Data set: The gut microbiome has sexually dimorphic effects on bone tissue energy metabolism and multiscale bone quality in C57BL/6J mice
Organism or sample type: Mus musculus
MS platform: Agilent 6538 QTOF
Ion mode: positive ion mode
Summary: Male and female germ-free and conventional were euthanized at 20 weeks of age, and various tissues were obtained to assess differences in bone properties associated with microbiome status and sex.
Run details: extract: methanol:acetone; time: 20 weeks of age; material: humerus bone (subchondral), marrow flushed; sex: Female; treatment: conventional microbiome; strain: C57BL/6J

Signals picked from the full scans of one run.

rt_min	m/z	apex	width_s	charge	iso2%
16.20	105.940	1.4e3	34	-	-
16.20	175.915	1.3e3	78	-	-
16.22	270.912	1.8e3	20	-	-
16.22	305.154	1.3e3	25	-	-
16.22	162.123	1.3e3	8	-	-
16.24	123.962	2.9e3	37	-	-
16.24	117.931	1.1e3	14	-	-
16.26	217.103	4.8e3	23	-	-
16.26	150.123	1.5e3	19	-	-
16.26	146.077	1.5e3	59	-	-
16.26	134.887	1.2e3	16	-	-
16.31	141.957	2.7e3	23	-	-
16.31	425.210	1.0e3	15	-	-
16.33	120.968	3.0e3	34	-	-
16.33	158.972	1.8e3	26	-	-
16.33	102.940	1.4e3	10	-	-
16.33	133.008	8.8e2	11	-	-
16.35	243.936	1.2e3	18	-	-
16.35	130.982	1.1e3	10	-	-
16.35	116.102	1.0e3	14	-	-
16.38	240.953	1.8e3	74	-	-
16.38	134.093	1.1e3	16	-	-
16.38	305.239	1.1e3	10	-	-
16.40	289.155	1.1e3	20	-	-
16.42	245.095	1.7e3	54	-	-
16.44	120.964	2.9e3	10	-	-
16.44	250.174	1.2e3	27	-	-
16.44	296.882	1.0e3	11	-	-
16.47	239.234	1.4e3	64	-	-
16.47	215.083	9.7e2	15	-	-
16.49	148.110	1.2e3	16	-	-
16.51	184.883	1.5e3	25	-	-
16.51	291.187	8.8e2	16	-	-
16.54	205.905	1.5e3	59	-	-
16.54	193.928	1.2e3	12	-	-
16.54	316.794	9.1e2	11	-	-
16.56	305.239	8.5e2	14	-	-
16.58	137.106	2.1e3	25	-	-
16.58	114.951	1.9e3	31	-	-
16.58	161.977	1.6e3	25	-	-
16.58	126.961	1.5e3	14	-	-
16.58	218.915	1.3e3	34	-	-
16.60	104.104	9.1e2	11	-	-
16.63	123.962	2.9e3	15	-	-
16.63	130.155	1.2e3	41	-	-
16.65	152.115	1.4e3	10	-	-
16.67	110.056	1.5e3	22	-	-
16.67	245.095	1.5e3	38	-	-
16.67	267.266	1.1e3	15	-	-
16.69	126.062	1.0e3	11	-	-
16.74	102.127	1.3e3	15	-	-
16.74	269.129	1.0e3	12	-	-
16.74	245.133	8.9e2	7	-	-
16.76	149.042	9.5e2	19	-	-
16.79	267.113	1.7e3	27	-	-
16.79	248.893	1.2e3	41	-	-
16.79	300.910	1.1e3	22	-	-
16.79	276.886	1.1e3	22	-	-
16.81	150.123	1.5e3	49	-	-
16.81	130.155	1.4e3	37	-	-
16.83	115.975	2.0e3	45	-	-
16.83	161.981	1.8e3	10	-	-
16.88	114.955	2.1e3	78	-	-
16.88	296.888	1.2e3	18	-	-
16.88	146.077	1.1e3	8	-	-
16.88	126.997	9.7e2	15	-	-
16.90	138.097	5.8e3	11	-	-
16.92	215.124	1.5e3	14	-	-
16.92	270.912	1.3e3	37	-	-
16.94	148.110	1.3e3	11	-	-
16.94	289.155	1.3e3	15	-	-
16.94	176.926	1.2e3	31	-	-
16.99	120.968	4.2e3	20	-	-
16.99	143.995	2.0e3	23	-	-
16.99	110.956	1.2e3	19	-	-
17.01	102.937	1.8e3	14	-	-
17.01	120.949	1.4e3	19	-	-
17.01	205.905	1.1e3	10	-	-
17.01	277.210	9.6e2	11	-	-
17.04	141.953	2.8e3	15	-	-
17.04	160.176	1.6e3	44	-	-
17.04	120.952	1.3e3	20	-	-
17.04	148.991	1.0e3	11	-	-
17.06	301.134	1.6e3	108	-	-
17.06	111.011	1.2e3	14	-	-
17.08	1243.959	1.9e3	99	-	-
17.08	226.901	1.8e3	65	-	-
17.08	214.136	1.4e3	16	-	-
17.08	266.954	1.0e3	14	-	-
17.10	1521.950	1.1e3	30	-	-
17.13	147.028	4.8e3	112	-	-
17.13	136.996	4.8e3	76	-	-
17.13	239.234	1.5e3	18	-	-
17.13	102.127	1.2e3	12	-	-
17.15	117.931	1.4e3	8	-	-
17.19	126.124	2.4e3	98	-	-
17.19	204.884	1.1e3	33	-	-
17.19	130.922	9.7e2	16	-	-
17.22	123.966	2.7e3	15	-	-
17.22	108.080	1.6e3	11	-	-
17.22	218.915	1.4e3	15	-	-
17.22	149.042	1.0e3	15	-	-
17.24	141.957	3.7e3	35	-	-
17.24	193.991	1.4e3	15	-	-
17.24	120.078	1.0e3	20	-	-
17.26	294.896	1.8e3	238	-	-
17.26	126.965	1.6e3	5	-	-
17.26	183.971	1.5e3	10	-	-
17.26	161.977	1.4e3	23	-	-
17.26	174.874	1.1e3	14	-	-
17.26	110.056	8.5e2	5	-	-
17.28	106.062	1.5e3	129	-	-
17.28	110.974	1.2e3	12	-	-
17.31	217.097	3.4e3	18	-	-
17.31	246.900	1.0e3	11	-	-
17.33	124.012	2.7e3	31	-	-
17.35	193.923	1.9e3	15	-	-
17.35	425.210	1.3e3	33	-	-
17.35	100.074	1.1e3	33	-	-
17.38	441.294	9.7e2	18	-	-
17.38	123.135	8.7e2	29	-	-
17.40	120.952	2.2e3	14	-	-
17.42	108.077	1.6e3	16	-	-
17.42	148.991	1.0e3	11	-	-
17.44	120.964	4.4e3	33	-	-
17.44	111.943	1.6e3	18	-	-
17.44	128.960	1.5e3	12	-	-
17.47	120.968	4.2e3	20	-	-
17.47	108.961	2.4e3	10	-	-
17.47	130.922	1.6e3	34	-	-
17.49	142.970	2.7e3	8	-	-
17.49	240.958	1.9e3	25	-	-
17.49	215.124	1.4e3	14	-	-
17.49	110.956	1.2e3	10	-	-
17.49	114.914	1.1e3	5	-	-
17.49	134.093	9.3e2	14	-	-
17.51	110.941	2.8e3	48	-	-
17.51	245.095	1.5e3	33	-	-
17.51	243.936	1.2e3	14	-	-
17.53	158.959	1.6e3	14	-	-
17.53	231.905	1.3e3	67	-	-
17.53	295.188	1.1e3	11	-	-
17.56	138.097	3.6e3	40	-	-
17.56	126.965	2.3e3	10	-	-
17.56	160.176	1.4e3	14	-	-
17.56	105.001	1.2e3	15	-	-
17.58	270.912	1.8e3	40	-	-
17.58	134.988	1.4e3	10	-	-
17.58	158.946	1.3e3	26	-	-
17.60	193.928	2.3e3	15	-	-
17.63	108.961	3.0e3	12	-	-
17.63	201.883	1.2e3	25	-	-
17.65	142.974	3.1e3	44	-	-
17.65	130.155	1.5e3	23	-	-
17.67	245.133	1.2e3	8	-	-
17.67	224.909	9.4e2	8	-	-
17.69	121.964	1.7e3	16	-	-
17.72	305.154	1.3e3	11	-	-
17.72	127.020	9.8e2	20	-	-
17.74	301.140	1.6e3	20	-	-
17.76	142.974	3.1e3	44	-	-
17.76	142.945	2.2e3	301	-	-
17.76	195.909	1.7e3	57	-	-
17.76	120.949	1.5e3	14	-	-
17.76	258.247	1.1e3	16	-	-
17.78	137.106	1.5e3	16	-	-
17.81	209.978	1.1e3	22	-	-
17.83	124.036	1.2e3	10	-	-
17.85	215.119	2.1e3	35	-	-
17.85	105.008	1.3e3	23	-	-
17.88	150.933	1.6e3	20	-	-
17.88	218.915	1.5e3	12	-	-
17.88	112.987	1.4e3	26	-	-
17.90	193.923	2.7e3	7	-	-
17.90	138.961	1.6e3	50	-	-
17.90	120.952	1.6e3	14	-	-
17.90	208.911	1.6e3	11	-	-
17.90	381.291	1.5e3	41	-	-
17.92	214.915	4.0e3	218	-	-
17.92	285.276	2.6e3	52	-	-
17.92	193.972	1.5e3	72	-	-
17.92	425.210	1.2e3	30	-	-
17.94	99.998	2.4e3	225	-	-
17.94	117.931	1.9e3	29	-	-
17.97	168.933	3.2e3	198	-	-
17.97	126.124	2.6e3	109	-	-
17.97	113.939	1.9e3	19	-	-
17.99	158.972	2.9e3	29	-	-
17.99	111.011	1.3e3	10	-	-
18.01	217.103	4.0e3	56	-	-
18.01	126.961	2.4e3	22	-	-
18.01	111.940	2.1e3	38	-	-
18.01	111.965	1.1e3	8	-	-
18.01	220.880	9.8e2	11	-	-
18.03	143.995	1.9e3	26	-	-
18.03	208.906	1.6e3	11	-	-
18.06	193.928	2.3e3	10	-	-
18.06	104.051	9.1e2	38	-	-
18.08	297.164	1.4e3	42	-	-
18.08	149.042	1.3e3	22	-	-
